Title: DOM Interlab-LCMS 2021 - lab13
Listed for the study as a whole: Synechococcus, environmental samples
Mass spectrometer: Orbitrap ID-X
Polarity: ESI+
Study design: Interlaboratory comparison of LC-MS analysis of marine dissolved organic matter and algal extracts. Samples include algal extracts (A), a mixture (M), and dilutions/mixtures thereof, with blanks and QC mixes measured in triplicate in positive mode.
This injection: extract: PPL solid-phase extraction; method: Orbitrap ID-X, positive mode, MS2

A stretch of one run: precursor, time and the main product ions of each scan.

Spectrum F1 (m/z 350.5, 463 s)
- +++ (20-50%): 273.4 273.4 297.4 333.5 333.5 350.5 350.5 350.6
- ++++ (>50%): 315.5 350.6

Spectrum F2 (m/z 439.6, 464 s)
- +++ (20-50%): 345.5 363.5 377.5 439.5 439.6
- ++++ (>50%): 391.5 405.6 405.6 408.6 423.6

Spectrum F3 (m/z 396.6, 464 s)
- +++ (20-50%): 319.4 319.5 347.5
- ++++ (>50%): 301.4 347.5 361.5 361.5 379.5 379.6 396.6

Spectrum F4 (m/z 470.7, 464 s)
- +++ (20-50%): 389.5 407.6 417.6 453.7
- ++++ (>50%): 375.5 403.5 421.6 435.6 435.6 453.6

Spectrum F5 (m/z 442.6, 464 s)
- +++ (20-50%): 289.4 377.5 381.5 395.6
- ++++ (>50%): 349.5 377.5 395.5 409.6 409.6 427.6

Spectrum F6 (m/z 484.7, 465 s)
- +++ (20-50%): 371.5 389.5 403.6 431.6 449.7 450.6
- ++++ (>50%): 417.6 435.6 449.6 467.7

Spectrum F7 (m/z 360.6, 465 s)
- ++ (5-20%): 98.2 158.3 342.6
- +++ (20-50%): 95.2 123.2 140.2 155.3 190.3
- ++++ (>50%): 172.3 360.6

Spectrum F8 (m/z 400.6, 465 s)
- +++ (20-50%): 155.2 287.4 305.4 351.5 365.5
- ++++ (>50%): 333.5 351.5 365.5 383.5 400.6

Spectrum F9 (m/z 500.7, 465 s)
- +++ (20-50%): 387.5 419.6
- ++++ (>50%): 405.6 433.6 447.6 447.6 451.6 465.6 465.7 466.6

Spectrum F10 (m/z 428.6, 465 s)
- +++ (20-50%): 319.4 351.5 365.5 393.6 428.6
- ++++ (>50%): 333.5 361.5 379.5 393.5 411.6

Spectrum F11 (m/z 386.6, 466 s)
- +++ (20-50%): 273.4 277.4
- ++++ (>50%): 291.4 309.4 319.4 323.5 337.5 351.5 369.5 386.6

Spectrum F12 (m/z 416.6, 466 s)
- +++ (20-50%): 289.4 321.5 339.5 349.5 353.5 367.5 380.5 381.5 399.6
- ++++ (>50%): 416.6

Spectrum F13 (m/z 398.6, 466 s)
- +++ (20-50%): 261.4 321.5
- ++++ (>50%): 131.2 303.4 331.4 335.5 349.5 363.5 363.5 381.5

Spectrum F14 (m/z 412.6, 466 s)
- ++++ (>50%): 319.4 337.5 347.5 347.5 351.5 365.5 379.5 379.6 397.5 397.6

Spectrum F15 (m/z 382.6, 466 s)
- +++ (20-50%): 245.4 301.4 315.4 319.5 382.6
- ++++ (>50%): 287.4 305.4 333.5 347.5 365.5

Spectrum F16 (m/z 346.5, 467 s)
- ++ (5-20%): 205.3
- +++ (20-50%): 107.2 153.2 181.3 311.5 346.6
- ++++ (>50%): 149.2 167.2 247.3 279.4

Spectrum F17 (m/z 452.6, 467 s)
- +++ (20-50%): 341.5 359.5 373.5 387.5 391.6 401.6 405.6 437.6
- ++++ (>50%): 419.6 437.6

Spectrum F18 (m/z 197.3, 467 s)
- +++ (20-50%): 91.1 93.2 101.1 133.2 151.3 165.3 179.3
- ++++ (>50%): 55.1 119.2 137.2

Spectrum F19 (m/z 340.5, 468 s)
- +++ (20-50%): 217.3 231.3 245.4 263.4
- ++++ (>50%): 141.2 203.3 277.4 291.4 305.4 323.5

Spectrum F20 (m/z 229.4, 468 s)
- +++ (20-50%): 55.1 91.1 97.2 101.1 133.2 151.3 165.3 179.3
- ++++ (>50%): 119.2 137.2

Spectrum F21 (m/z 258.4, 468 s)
- + (<5%): 97.2 125.2
- ++ (5-20%): 121.2 177.3 195.3 205.3
- +++ (20-50%): 111.2 223.4 241.4
- ++++ (>50%): 113.2

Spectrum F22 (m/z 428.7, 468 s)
- + (<5%): 333.5 361.5 365.5 393.6
- ++ (5-20%): 252.4 379.5 392.7 393.5 411.6
- ++++ (>50%): 428.7

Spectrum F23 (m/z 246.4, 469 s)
- +++ (20-50%): 115.2 119.2 133.2 137.2 161.3
- ++++ (>50%): 97.2 101.1 151.3 179.3 197.3

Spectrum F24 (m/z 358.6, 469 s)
- + (<5%): 263.4 281.4 291.4 309.4 323.5 341.5
- ++ (5-20%): 214.4 229.4 256.5
- ++++ (>50%): 358.6

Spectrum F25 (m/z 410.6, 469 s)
- +++ (20-50%): 315.4 333.5 343.5 347.5 375.6 393.6 410.6
- ++++ (>50%): 361.5 375.5 393.5

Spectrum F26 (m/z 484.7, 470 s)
- +++ (20-50%): 371.5 431.6 449.7 450.6 467.6
- ++++ (>50%): 389.5 417.6 435.6 449.6 467.7

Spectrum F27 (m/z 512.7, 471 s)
- +++ (20-50%): 399.5 431.6 459.6 459.7
- ++++ (>50%): 417.6 445.6 463.6 477.6 477.7 495.7

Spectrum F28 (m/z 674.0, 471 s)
- + (<5%): 177.3 234.3 639.9
- ++ (5-20%): 176.3 206.3 586.9
- +++ (20-50%): 585.9
- ++++ (>50%): 674.0

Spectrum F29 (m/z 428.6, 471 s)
- ++ (5-20%): 315.4 351.5 365.5 393.6
- +++ (20-50%): 333.5 361.5 379.5 393.5 411.6
- ++++ (>50%): 428.7

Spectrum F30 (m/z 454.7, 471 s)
- +++ (20-50%): 361.5 389.5 403.6
- ++++ (>50%): 389.5 407.5 407.6 421.6 421.6 439.6 439.6
